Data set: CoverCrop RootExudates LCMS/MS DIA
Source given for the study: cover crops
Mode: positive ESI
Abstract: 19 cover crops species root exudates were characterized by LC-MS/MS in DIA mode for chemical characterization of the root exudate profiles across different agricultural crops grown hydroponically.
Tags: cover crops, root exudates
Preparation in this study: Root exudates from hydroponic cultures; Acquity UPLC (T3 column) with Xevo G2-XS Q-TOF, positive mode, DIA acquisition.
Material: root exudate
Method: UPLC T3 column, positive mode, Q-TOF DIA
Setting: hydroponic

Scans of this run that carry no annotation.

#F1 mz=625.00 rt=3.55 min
- 77.0388/67
- 84.9599/109
- 86.0965/372
- 91.0546/88
- 107.0507/95
- 112.1123/143
- 114.0915/97
- 116.0705/109
- 120.0807/347
- 121.0292/70
- 133.0620/69
- 134.0600/150
- 136.0641/195
- 166.0867/87
- 184.0743/105
- 201.0467/118
- 213.1234/175
- 215.1329/133
- 245.1405/61
- 249.1962/92
- 279.0938/147
- 279.1703/101
- 289.1614/129
- 303.1431/85
- 392.1883/68
- 393.2061/78
- 394.2312/999
- 395.0950/159
- 395.2343/206
- 407.1887/132
- 409.1832/437
- 410.1918/138
- 433.2050/132
- 451.2074/130
- 506.3302/187
- 609.2394/63

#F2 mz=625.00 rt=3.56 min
- 77.0391/84
- 84.9596/119
- 86.0967/322
- 91.0550/89
- 107.0499/125
- 112.1125/171
- 114.0919/99
- 116.0706/108
- 120.0811/358
- 121.0290/71
- 134.0604/230
- 136.0628/166
- 166.0863/85
- 184.0734/132
- 187.1086/81
- 194.1174/80
- 197.1255/74
- 201.0469/110
- 212.1290/73
- 213.1234/174
- 215.1346/130
- 249.1965/91
- 266.1390/91
- 272.1477/80
- 279.0940/140
- 302.1598/73
- 392.1916/83
- 393.2082/146
- 394.2307/999
- 395.0949/193
- 395.2336/182
- 407.1891/183
- 409.1829/520
- 410.1910/148
- 451.2083/200
- 506.3303/197

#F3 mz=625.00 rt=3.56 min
- 77.0392/101
- 84.9599/142
- 86.0965/280
- 91.0543/122
- 104.1077/97
- 107.0503/155
- 112.1123/240
- 114.0915/89
- 116.0705/138
- 120.0808/329
- 121.0292/94
- 134.0602/282
- 136.0619/160
- 184.0728/191
- 187.1076/84
- 197.1227/110
- 201.0468/145
- 213.1228/215
- 215.1276/145
- 245.1389/100
- 266.1396/125
- 272.1498/94
- 279.0935/209
- 302.1597/119
- 392.1904/88
- 393.2089/323
- 394.2304/999
- 395.0950/241
- 395.2337/166
- 407.1887/264
- 409.1840/886
- 410.1884/231
- 451.2079/308
- 452.2123/107
- 506.3300/290
- 587.1375/96

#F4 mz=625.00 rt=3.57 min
- 84.9600/147
- 86.0968/216
- 91.0546/126
- 104.1076/111
- 107.0502/129
- 112.1125/203
- 116.0709/123
- 120.0816/239
- 134.0596/193
- 136.0626/182
- 184.0740/253
- 201.0479/151
- 213.1237/232
- 215.1308/192
- 245.1395/136
- 279.0936/171
- 302.1609/95
- 379.0815/129
- 393.2095/563
- 394.2288/714
- 395.0957/146
- 395.2317/145
- 397.0937/108
- 407.1894/351
- 409.0919/100
- 409.1838/999
- 410.1876/251
- 427.1037/106
- 428.2049/108
- 451.2083/237
- 506.3310/305
- 511.1248/95
- 529.1346/97
- 547.1454/111
- 587.1368/135
- 609.2350/108

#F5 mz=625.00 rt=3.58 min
- 84.9600/136
- 86.0967/159
- 91.0545/107
- 104.1076/142
- 107.0506/112
- 112.1124/169
- 116.0701/125
- 120.0812/179
- 136.0641/184
- 184.0737/274
- 201.0472/151
- 213.1239/219
- 215.1301/177
- 245.1373/135
- 279.0937/175
- 379.0812/171
- 393.2096/999
- 394.2274/648
- 395.2304/123
- 397.0925/149
- 407.1883/402
- 409.0929/145
- 409.1834/810
- 410.1878/206
- 427.1033/141
- 428.2048/116
- 451.2078/131
- 457.1125/108
- 469.1139/117
- 506.3314/376
- 511.1235/139
- 529.1331/138
- 547.1453/173
- 565.1552/148
- 587.1371/221
- 609.2380/176

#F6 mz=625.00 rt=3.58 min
- 84.9599/94
- 86.0970/124
- 91.0543/76
- 104.1074/98
- 112.1124/95
- 116.0698/70
- 120.0810/104
- 136.0644/124
- 184.0739/195
- 201.0472/93
- 213.1232/150
- 215.1278/95
- 245.1388/78
- 279.0948/111
- 324.1230/98
- 379.0820/119
- 393.2093/999
- 394.2258/518
- 395.2278/92
- 397.0924/101
- 407.1888/253
- 409.0920/93
- 409.1839/322
- 410.1895/98
- 427.1020/90
- 428.2053/88
- 469.1136/74
- 481.1162/79
- 506.3308/289
- 507.3348/67
- 511.1246/91
- 529.1343/101
- 547.1459/118
- 565.1548/107
- 587.1369/152
- 609.2364/127

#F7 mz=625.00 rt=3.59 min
- 84.9598/58
- 86.0967/80
- 91.0549/46
- 104.1072/68
- 112.1126/67
- 116.0708/51
- 120.0811/72
- 121.0290/50
- 136.0617/63
- 173.1285/52
- 184.0738/153
- 201.0474/56
- 213.1236/104
- 215.1297/69
- 279.0938/71
- 324.1238/58
- 379.0823/72
- 393.2093/999
- 394.2254/507
- 395.2285/92
- 397.0932/47
- 407.1886/153
- 409.0920/78
- 409.1846/143
- 410.1933/60
- 427.1026/87
- 428.2037/66
- 481.1176/54
- 506.3311/300
- 507.3331/71
- 511.1239/69
- 529.1344/63
- 547.1450/71
- 565.1573/77
- 587.1368/96
- 609.2367/80

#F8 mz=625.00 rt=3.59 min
- 84.9600/48
- 86.0967/64
- 104.1074/66
- 112.1122/54
- 116.0704/42
- 120.0810/58
- 136.0634/70
- 180.0814/43
- 184.0738/136
- 201.0473/50
- 213.1236/86
- 215.1298/65
- 226.0765/41
- 279.0945/63
- 379.0821/49
- 391.0836/43
- 393.2094/999
- 394.2257/503
- 395.2292/101
- 407.1887/116
- 407.2625/52
- 409.0919/77
- 409.1831/79
- 410.1941/42
- 427.1024/98
- 428.2038/57
- 479.2823/48
- 481.1186/49
- 506.3311/316
- 507.3338/82
- 511.1238/65
- 529.1345/53
- 547.1464/51
- 565.1548/60
- 587.1368/72
- 609.2360/50

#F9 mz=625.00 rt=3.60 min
- 84.9601/44
- 86.0969/65
- 104.1074/68
- 107.0500/36
- 112.1123/46
- 116.0709/41
- 120.0813/55
- 121.0290/35
- 136.0635/65
- 152.0587/35
- 184.0739/137
- 201.0474/38
- 213.1237/71
- 215.1313/58
- 279.0936/56
- 379.0820/37
- 391.0843/37
- 393.2095/999
- 394.2249/450
- 395.2276/75
- 407.1883/91
- 407.2621/42
- 409.0929/63
- 409.1839/63
- 427.1030/87
- 428.2043/57
- 479.2836/50
- 481.1154/35
- 506.3310/271
- 507.3336/60
- 511.1236/52
- 529.1339/37
- 547.1467/34
- 565.1572/49
- 587.1372/52
- 609.2366/37

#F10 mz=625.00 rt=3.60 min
- 84.9607/44
- 86.0969/60
- 91.0547/28
- 104.1075/63
- 107.0496/34
- 112.1127/41
- 116.0702/32
- 120.0811/49
- 121.0292/31
- 133.0866/31
- 136.0633/56
- 184.0736/130
- 201.0468/32
- 213.1234/71
- 215.1275/35
- 226.0763/33
- 279.0936/46
- 357.1814/34
- 393.2097/999
- 394.2225/349
- 395.2265/63
- 407.1890/80
- 407.2628/30
- 409.0934/41
- 409.1847/62
- 410.1935/30
- 427.1030/49
- 428.2046/56
- 479.2840/37
- 481.1218/30
- 506.3314/203
- 507.3343/46
- 511.1252/33
- 565.1564/30
- 587.1382/33
- 609.2358/32

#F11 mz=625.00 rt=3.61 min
- 84.9600/38
- 86.0967/55
- 89.0600/22
- 91.0546/26
- 104.1076/63
- 107.0503/31
- 112.1128/39
- 116.0710/30
- 120.0812/51
- 121.0294/27
- 133.0869/33
- 136.0628/51
- 143.1182/24
- 152.0564/22
- 184.0740/122
- 201.0473/33
- 213.1238/63
- 215.1329/49
- 226.0762/35
- 228.1382/31
- 279.0936/45
- 357.1803/32
- 362.2415/33
- 391.1125/22
- 393.2097/999
- 394.2205/281
- 395.2243/49
- 405.1736/23
- 407.1893/75
- 409.1837/60
- 410.1919/26
- 427.1038/28
- 428.2048/54
- 506.3311/180
- 507.3341/46
- 609.2390/32

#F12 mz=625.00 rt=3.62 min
- 84.9601/40
- 86.0971/55
- 91.0549/32
- 104.1070/59
- 107.0504/31
- 112.1125/41
- 116.0698/24
- 120.0808/53
- 121.0287/28
- 133.0864/27
- 136.0639/56
- 143.1190/21
- 152.0577/24
- 184.0736/113
- 201.0469/34
- 210.1081/26
- 213.1232/57
- 215.1335/42
- 226.0758/57
- 228.1384/36
- 249.1967/29
- 279.0935/45
- 357.1803/27
- 362.2409/42
- 393.2092/999
- 393.4100/23
- 394.2191/254
- 395.2208/45
- 405.1746/23
- 407.1882/73
- 409.1815/57
- 410.1935/28
- 428.2039/47
- 506.3311/225
- 507.3339/54
- 609.2374/34

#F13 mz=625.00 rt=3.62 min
- 77.0393/24
- 84.9600/38
- 86.0966/53
- 91.0544/34
- 104.1073/71
- 107.0509/32
- 112.1122/40
- 116.0710/27
- 120.0809/59
- 121.0289/30
- 133.0872/34
- 136.0621/44
- 166.0540/23
- 184.0734/145
- 201.0470/28
- 210.1092/33
- 213.1236/68
- 215.1327/39
- 226.0762/89
- 228.1376/41
- 249.1969/37
- 279.0934/44
- 357.1805/28
- 362.2413/63
- 391.1121/25
- 393.2096/999
- 394.2204/288
- 395.2236/52
- 407.1889/75
- 409.1835/57
- 410.1931/32
- 413.1949/27
- 428.2044/63
- 506.3308/256
- 507.3347/67
- 609.2361/39

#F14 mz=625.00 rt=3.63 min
- 79.0545/24
- 84.9598/33
- 86.0966/59
- 91.0545/33
- 104.1077/112
- 107.0501/30
- 112.1120/37
- 116.0714/29
- 120.0811/61
- 121.0287/24
- 133.0867/30
- 136.0614/37
- 166.0555/23
- 184.0737/217
- 201.0476/34
- 210.1074/41
- 213.1239/59
- 226.0755/91
- 228.1379/41
- 249.1962/29
- 266.1835/23
- 279.0929/45
- 362.2404/55
- 391.1123/37
- 393.2093/999
- 394.2226/341
- 395.2259/65
- 407.1893/78
- 409.1833/57
- 410.1945/42
- 413.1993/24
- 428.2043/96
- 481.1288/26
- 506.3306/186
- 507.3336/48
- 609.2366/32

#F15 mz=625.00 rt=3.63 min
- 84.9600/27
- 86.0967/49
- 91.0545/23
- 104.1074/122
- 107.0497/28
- 112.1118/23
- 116.0707/22
- 120.0808/41
- 121.0292/21
- 133.0861/31
- 136.0628/38
- 184.0735/243
- 201.0471/24
- 210.1097/21
- 213.1235/39
- 226.0752/44
- 228.1394/34
- 279.0925/31
- 297.0973/22
- 349.1834/20
- 362.2412/42
- 391.1132/44
- 393.2093/999
- 393.4103/33
- 394.2218/317
- 395.2245/56
- 407.1899/91
- 409.1828/56
- 410.1934/42
- 421.1705/22
- 428.2038/102
- 450.1870/21
- 481.1301/24
- 506.3304/85
- 507.3332/21
- 609.2362/25

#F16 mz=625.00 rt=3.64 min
- 86.0968/31
- 89.0603/20
- 104.1071/85
- 107.0496/29
- 120.0809/27
- 133.0862/30
- 136.0625/26
- 184.0734/167
- 213.1233/24
- 228.1381/23
- 279.0907/24
- 297.0975/26
- 362.2406/25
- 391.1129/30
- 393.2093/999
- 393.4100/39
- 394.2184/253
- 395.2209/43
- 407.1890/83
- 409.1831/53
- 410.1928/33
- 428.2041/74
- 481.1306/31
- 506.3306/37
- 609.2367/23

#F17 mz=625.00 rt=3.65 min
- 86.0966/25
- 89.0598/22
- 104.1072/56
- 107.0499/35
- 120.0811/26
- 133.0864/34
- 136.0631/23
- 184.0737/116
- 213.1236/23
- 228.1381/22
- 279.0917/28
- 297.0968/36
- 362.2413/31
- 391.1126/21
- 393.2098/999
- 393.4104/39
- 394.2162/212
- 395.2191/36
- 407.1888/73
- 409.1831/54
- 410.1924/25
- 428.2054/50
- 481.1312/42
- 506.3311/29
- 508.1431/22
- 609.2377/37

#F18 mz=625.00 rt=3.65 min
- 84.9604/24
- 86.0967/35
- 89.0602/23
- 104.1070/46
- 107.0493/45
- 112.1124/27
- 120.0809/38
- 121.0288/23
- 133.0858/34
- 136.0634/36
- 184.0740/89
- 201.0470/22
- 208.1342/25
- 213.1237/32
- 215.1303/22
- 228.1378/28
- 279.0915/39
- 297.0976/46
- 346.1654/24
- 362.2407/62
- 364.1767/22
- 393.2095/999
- 393.4104/36
- 394.2152/194
- 395.2166/33
- 407.1891/65
- 409.1833/57
- 428.2049/38
- 481.1313/54
- 506.3299/40
- 508.1430/30
- 609.2364/100
- 610.2394/27

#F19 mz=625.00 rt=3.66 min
- 84.9601/88
- 86.0968/120
- 91.0550/61
- 107.0504/82
- 112.1124/101
- 116.0709/72
- 120.0813/151
- 121.0294/96
- 126.0556/73
- 136.0621/134
- 152.0581/58
- 166.0546/82
- 184.0737/89
- 201.0470/70
- 201.1234/65
- 208.1339/113
- 213.1238/117
- 215.1340/74
- 228.1386/93
- 279.0921/108
- 289.1624/96
- 297.0987/65
- 303.1420/71
- 346.1648/100
- 357.1815/75
- 362.2418/308
- 364.1765/92
- 382.1917/58
- 393.2098/999
- 394.2143/192
- 407.1887/63
- 409.1854/78
- 481.1308/89
- 506.3305/179
- 609.2372/393
- 610.2403/102

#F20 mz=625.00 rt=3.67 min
- 84.9601/314
- 86.0968/415
- 91.0550/196
- 107.0503/229
- 112.1124/324
- 116.0705/212
- 120.0810/590
- 121.0293/337
- 126.0555/243
- 136.0618/510
- 152.0558/192
- 166.0546/319
- 173.1294/200
- 201.0476/242
- 201.1246/212
- 208.1341/360
- 210.0445/184
- 212.0612/191
- 213.1235/360
- 228.1383/401
- 229.1445/180
- 279.0936/293
- 289.1625/300
- 303.1417/293
- 346.1659/339
- 347.1693/180
- 357.1827/240
- 362.2418/748
- 364.1760/347
- 393.2093/999
- 394.2177/245
- 464.2445/204
- 465.2249/202
- 506.3313/647
- 609.2371/732
- 610.2435/219

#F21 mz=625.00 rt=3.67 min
- 84.9603/326
- 86.0964/486
- 91.0544/225
- 107.0501/204
- 112.1123/410
- 116.0708/247
- 120.0812/999
- 121.0290/411
- 126.0552/296
- 133.0620/195
- 136.0632/529
- 152.0579/200
- 166.0544/410
- 166.0864/214
- 173.1288/245
- 201.0480/345
- 201.1236/268
- 208.1340/455
- 210.0447/263
- 212.0609/233
- 213.1238/434
- 228.1391/713
- 279.0940/359
- 289.1628/335
- 303.1418/401
- 346.1658/449
- 347.1675/225
- 362.2418/430
- 364.1757/387
- 382.1866/195
- 393.2076/397
- 465.2236/361
- 493.3002/199
- 506.3307/739
- 507.3351/193
- 609.2374/372

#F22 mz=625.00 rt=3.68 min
- 84.9601/281
- 86.0967/429
- 91.0544/207
- 112.1125/322
- 116.0705/241
- 120.0813/999
- 121.0293/316
- 126.0552/217
- 136.0628/388
- 152.0570/146
- 166.0545/305
- 166.0860/189
- 201.0475/247
- 201.1231/234
- 208.1337/344
- 210.0441/204
- 212.0606/191
- 213.1237/345
- 228.1389/833
- 229.1406/174
- 279.0940/265
- 289.1634/330
- 303.1416/271
- 346.1659/337
- 347.1677/191
- 361.1488/161
- 362.2436/158
- 364.1761/320
- 382.1889/187
- 393.2034/210
- 421.2025/166
- 465.2229/262
- 493.3002/236
- 506.3307/693
- 507.3350/192
- 609.2381/157

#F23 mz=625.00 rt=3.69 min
- 84.9601/273
- 86.0969/450
- 91.0547/185
- 112.1122/323
- 116.0710/237
- 120.0812/900
- 121.0290/269
- 126.0554/227
- 136.0630/384
- 166.0548/259
- 166.0859/193
- 201.0477/226
- 201.1237/326
- 208.1337/315
- 210.0453/166
- 213.1235/351
- 228.1384/799
- 229.1446/144
- 245.1355/144
- 273.1324/169
- 279.0939/235
- 289.1625/485
- 303.1411/200
- 346.1657/319
- 347.1677/183
- 361.1487/160
- 364.1758/280
- 382.1886/164
- 393.2020/209
- 421.2036/208
- 465.2234/187
- 477.2341/141
- 493.3001/337
- 506.3310/999
- 507.3334/226
- 542.3529/143

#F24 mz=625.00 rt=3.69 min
- 84.9600/139
- 86.0969/272
- 91.0546/89
- 112.1128/176
- 116.0708/120
- 120.0811/420
- 121.0288/144
- 126.0554/109
- 133.0617/78
- 136.0637/225
- 152.0584/91
- 166.0549/103
- 166.0864/76
- 201.0470/129
- 201.1240/198
- 208.1330/155
- 213.1241/168
- 218.0816/103
- 228.1385/298
- 229.1404/87
- 273.1321/92
- 279.0943/145
- 289.1625/382
- 301.1242/92
- 303.1422/100
- 346.1655/157
- 347.1685/117
- 361.1491/92
- 364.1760/130
- 393.2028/84
- 421.2037/114
- 477.2311/93
- 493.2989/219
- 506.3313/999
- 507.3346/240
- 542.3544/82

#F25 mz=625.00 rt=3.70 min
- 70.0655/52
- 84.9600/112
- 86.0968/213
- 91.0542/67
- 112.1125/128
- 116.0704/89
- 120.0810/263
- 121.0289/111
- 126.0554/70
- 128.0677/57
- 133.0604/54
- 136.0630/171
- 201.0473/96
- 201.1244/110
- 208.1340/97
- 213.1234/146
- 218.0821/72
- 228.1380/145
- 279.0946/114
- 289.1624/312
- 301.1262/95
- 303.1411/93
- 346.1658/97
- 347.1677/96
- 348.1871/61
- 361.1494/85
- 364.1758/81
- 382.1899/53
- 393.2015/62
- 421.2040/79
- 477.2312/85
- 493.2998/142
- 506.3318/999
- 507.3340/247
- 522.3021/53
- 542.3550/56

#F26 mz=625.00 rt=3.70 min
- 70.0655/73
- 84.9600/134
- 86.0970/276
- 91.0544/102
- 107.0513/78
- 112.1122/175
- 116.0706/114
- 120.0811/366
- 121.0287/113
- 126.0549/74
- 132.0445/69
- 133.0611/77
- 136.0635/216
- 143.1182/74
- 152.0581/83
- 201.0478/135
- 201.1242/102
- 208.1338/104
- 213.1227/160
- 215.1397/68
- 228.1375/117
- 279.0937/147
- 289.1627/292
- 301.1249/94
- 303.1406/135
- 346.1669/80
- 347.1681/120
- 348.1882/99
- 361.1472/100
- 364.1746/81
- 421.2019/76
- 437.1435/104
- 477.2297/142
- 493.2998/144
- 506.3312/999
- 507.3352/246

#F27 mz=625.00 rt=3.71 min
- 84.9601/199
- 86.0968/412
- 91.0543/135
- 112.1122/272
- 116.0702/169
- 120.0808/662
- 121.0292/151
- 126.0549/115
- 128.0672/101
- 133.0609/103
- 136.0634/315
- 142.0860/103
- 143.1186/109
- 152.0572/148
- 201.0464/175
- 201.1243/128
- 208.1328/115
- 213.1240/267
- 215.1392/100
- 279.0942/202
- 289.1631/271
- 303.1418/267
- 346.1654/99
- 347.1678/186
- 348.1879/164
- 361.1465/141
- 364.1767/99
- 378.1909/107
- 387.1634/100
- 437.1434/147
- 476.1562/115
- 477.2298/238
- 493.2986/200
- 505.2982/138
- 506.3304/999
- 507.3330/249

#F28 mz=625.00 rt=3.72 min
- 84.9603/260
- 86.0970/586
- 91.0547/184
- 103.0548/151
- 112.1127/378
- 116.0705/172
- 120.0813/999
- 121.0295/198
- 128.0685/113
- 133.0623/129
- 136.0632/359
- 142.0867/119
- 143.1185/163
- 152.0583/157
- 201.0478/213
- 201.1237/154
- 213.1241/317
- 215.1390/127
- 279.0941/247
- 289.1633/245
- 303.1416/258
- 319.1727/131
- 347.1691/247
- 348.1890/139
- 354.1532/130
- 361.1496/210
- 387.1637/156
- 437.1442/126
- 476.1545/189
- 477.2289/302
- 478.2341/114
- 493.2999/284
- 505.2986/214
- 506.3307/704
- 507.3339/176
- 542.3537/123

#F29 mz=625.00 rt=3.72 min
- 84.9600/230
- 86.0967/576
- 91.0545/197
- 103.0539/145
- 112.1125/417
- 116.0706/187
- 120.0809/999
- 121.0287/146
- 133.0622/150
- 136.0641/358
- 142.0861/128
- 143.1180/175
- 152.0580/153
- 201.0473/244
- 201.1231/172
- 213.1227/285
- 215.1385/131
- 279.0944/276
- 279.1704/129
- 289.1634/199
- 303.1415/200
- 319.1737/177
- 347.1678/285
- 348.1842/108
- 354.1532/161
- 361.1487/233
- 378.1917/141
- 387.1644/231
- 439.1559/110
- 476.1538/210
- 477.2312/296
- 478.2304/125
- 493.2993/352
- 505.2995/188
- 506.3300/564
- 507.3354/111

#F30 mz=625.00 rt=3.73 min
- 70.0655/145
- 84.9602/307
- 86.0969/650
- 91.0547/205
- 112.1123/488
- 116.0706/230
- 120.0812/907
- 121.0290/191
- 136.0633/430
- 143.1181/197
- 152.0560/180
- 184.0744/153
- 201.0474/258
- 201.1235/288
- 213.1235/407
- 215.1396/155
- 279.0933/266
- 289.1633/258
- 303.1415/240
- 319.1721/279
- 329.1219/175
- 347.1688/360
- 354.1525/211
- 361.1500/340
- 378.1892/214
- 387.1639/257
- 439.1568/209
- 476.1530/229
- 477.2302/422
- 478.2339/170
- 493.2994/400
- 505.2991/162
- 506.3304/999
- 507.3343/258
- 523.2289/149
- 542.3541/144

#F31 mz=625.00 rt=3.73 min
- 70.0655/107
- 84.9600/192
- 86.0970/400
- 91.0541/121
- 107.0499/101
- 112.1128/304
- 116.0708/155
- 120.0813/357
- 121.0286/118
- 133.0621/121
- 136.0633/274
- 142.0866/94
- 143.1182/90
- 152.0578/123
- 201.0472/217
- 201.1236/186
- 213.1230/252
- 215.1373/104
- 279.0941/201
- 289.1624/149
- 303.1418/108
- 319.1725/203
- 329.1213/127
- 347.1683/262
- 354.1537/159
- 361.1491/209
- 363.1984/88
- 378.1905/148
- 387.1642/112
- 439.1584/168
- 477.2300/238
- 478.2357/107
- 493.2989/208
- 505.2963/99
- 506.3306/999
- 507.3339/233

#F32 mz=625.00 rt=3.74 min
- 70.0659/108
- 84.9600/192
- 86.0968/367
- 91.0543/124
- 107.0507/101
- 112.1128/284
- 116.0706/157
- 120.0814/263
- 121.0288/102
- 128.0670/99
- 132.0455/116
- 133.0631/131
- 136.0629/281
- 142.0867/106
- 152.0568/127
- 201.0473/172
- 201.1236/205
- 213.1240/228
- 215.1395/114
- 279.0940/211
- 303.1426/101
- 319.1723/179
- 329.1204/100
- 347.1688/322
- 354.1545/153
- 361.1493/190
- 363.1979/121
- 378.1919/172
- 439.1598/190
- 477.2314/258
- 478.2367/105
- 493.2990/152
- 505.3015/99
- 506.3316/999
- 507.3341/229
- 542.3528/112

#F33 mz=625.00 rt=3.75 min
- 70.0653/135
- 84.9600/273
- 86.0969/398
- 91.0550/179
- 107.0508/144
- 112.1122/465
- 116.0703/231
- 120.0813/344
- 121.0292/182
- 132.0450/176
- 133.0624/169
- 136.0634/414
- 142.0861/200
- 152.0587/196
- 201.0474/277
- 201.1238/328
- 213.0454/190
- 213.1236/360
- 215.1385/171
- 243.1351/144
- 271.1154/165
- 279.0948/319
- 319.1726/325
- 347.1678/548
- 348.1714/136
- 354.1524/250
- 361.1507/334
- 363.1964/186
- 378.1919/243
- 439.1583/181
- 477.2298/448
- 493.3006/195
- 505.2990/163
- 506.3305/999
- 507.3340/194
- 542.3536/217

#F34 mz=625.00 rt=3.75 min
- 70.0655/252
- 84.9601/508
- 86.0967/764
- 91.0551/323
- 107.0504/257
- 112.1126/902
- 116.0705/394
- 120.0810/512
- 121.0291/322
- 126.0554/248
- 132.0450/308
- 136.0634/773
- 142.0863/521
- 152.0565/289
- 184.0737/251
- 201.0483/491
- 201.1236/551
- 213.0440/318
- 213.1237/629
- 215.1396/294
- 243.1371/244
- 279.0949/500
- 319.1728/653
- 347.1683/922
- 354.1536/457
- 361.1523/518
- 363.1990/307
- 378.1890/430
- 451.2158/259
- 477.2317/999
- 478.2368/278
- 493.2982/290
- 505.3001/255
- 506.3293/800
- 523.2308/327
- 542.3542/376

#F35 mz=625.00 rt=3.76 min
- 70.0653/206
- 84.9601/421
- 86.0968/721
- 91.0545/263
- 107.0501/209
- 112.1123/719
- 116.0709/348
- 120.0808/429
- 121.0293/311
- 126.0551/224
- 132.0447/247
- 133.0622/229
- 136.0634/742
- 142.0867/559
- 152.0576/279
- 201.0478/420
- 201.1236/639
- 213.0470/225
- 213.1239/517
- 215.1404/297
- 243.1350/201
- 279.0936/495
- 319.1732/904
- 347.1682/703
- 354.1526/518
- 361.1494/454
- 363.1975/240
- 374.1813/233
- 378.1932/390
- 451.2153/270
- 477.2303/999
- 478.2340/252
- 493.2986/284
- 506.3291/280
- 523.2297/449
- 542.3540/261

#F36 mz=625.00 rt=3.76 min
- 84.9605/486
- 86.0966/898
- 91.0548/293
- 107.0504/259
- 112.1129/788
- 116.0712/370
- 120.0809/447
- 121.0292/349
- 126.0549/251
- 128.0689/252
- 133.0618/258
- 136.0632/799
- 142.0859/475
- 152.0578/321
- 184.0736/297
- 197.1276/249
- 201.0474/464
- 201.1237/940
- 213.1238/546
- 215.1400/315
- 229.1198/258
- 256.1910/231
- 279.0938/523
- 319.1730/999
- 333.1876/346
- 347.1680/676
- 354.1534/635
- 361.1502/468
- 363.1971/300
- 374.1805/265
- 378.1928/431
- 451.2173/336
- 477.2301/834
- 493.2991/303
- 523.2293/575
- 523.3105/231

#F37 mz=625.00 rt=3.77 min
- 84.9599/409
- 86.0967/824
- 91.0545/251
- 107.0497/209
- 112.1126/544
- 116.0705/294
- 120.0813/405
- 121.0292/259
- 126.0561/188
- 128.0687/277
- 133.0605/228
- 136.0633/643
- 142.0858/255
- 152.0561/276
- 156.1022/213
- 184.0737/251
- 201.0472/360
- 201.1235/999
- 213.1238/439
- 215.1385/281
- 229.1187/260
- 243.1359/249
- 256.1901/230
- 279.0946/443
- 319.1735/619
- 333.1872/393
- 347.1687/635
- 354.1529/577
- 361.1521/455
- 363.1996/273
- 374.1814/229
- 378.1924/353
- 451.2161/311
- 477.2319/475
- 493.3001/273
- 523.2314/411

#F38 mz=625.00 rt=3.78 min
- 84.9598/476
- 86.0967/939
- 91.0545/248
- 112.1127/639
- 116.0706/384
- 120.0811/449
- 121.0290/314
- 126.0555/231
- 128.0679/281
- 133.0610/243
- 136.0639/832
- 152.0576/363
- 184.0744/346
- 201.0477/492
- 201.1240/999
- 213.1236/462
- 215.1391/353
- 229.1184/248
- 243.1328/247
- 256.1914/246
- 279.0941/587
- 319.1724/381
- 333.1876/566
- 347.1684/799
- 354.1530/692
- 361.1527/518
- 378.1901/366
- 437.2355/270
- 447.1837/283
- 451.2161/480
- 477.2294/269
- 489.1933/239
- 493.2995/357
- 523.2319/309
- 523.3087/234
- 589.1541/359

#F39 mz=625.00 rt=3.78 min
- 84.9602/615
- 86.0967/977
- 91.0539/310
- 107.0502/305
- 112.1126/691
- 116.0703/341
- 120.0808/547
- 121.0291/416
- 128.0677/292
- 133.0615/248
- 136.0634/933
- 152.0573/481
- 184.0743/395
- 201.0468/450
- 201.1234/764
- 213.1228/542
- 215.1393/412
- 229.1199/275
- 243.1352/332
- 279.0940/571
- 333.1877/761
- 347.1680/999
- 354.1532/725
- 361.1520/794
- 363.1984/252
- 378.1905/365
- 421.2019/251
- 437.2351/876
- 438.2340/307
- 447.1815/304
- 451.2151/798
- 452.2219/260
- 489.1947/500
- 493.2990/533
- 542.3553/249
- 589.1522/404

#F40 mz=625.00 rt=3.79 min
- 70.0662/140
- 84.9602/296
- 86.0971/441
- 91.0548/187
- 112.1125/344
- 116.0703/195
- 120.0815/278
- 121.0295/196
- 126.0542/141
- 128.0690/151
- 136.0637/488
- 152.0574/230
- 184.0739/159
- 201.0474/273
- 201.1234/220
- 213.1251/271
- 215.1389/188
- 243.1343/188
- 279.0941/298
- 333.1880/377
- 347.1687/511
- 354.1525/298
- 361.1523/571
- 362.1572/141
- 378.1910/163
- 421.2038/157
- 431.1898/145
- 437.2358/999
- 438.2369/247
- 443.2985/164
- 451.2168/578
- 452.2223/147
- 489.1946/361
- 493.2989/447
- 494.3004/168
- 542.3543/152
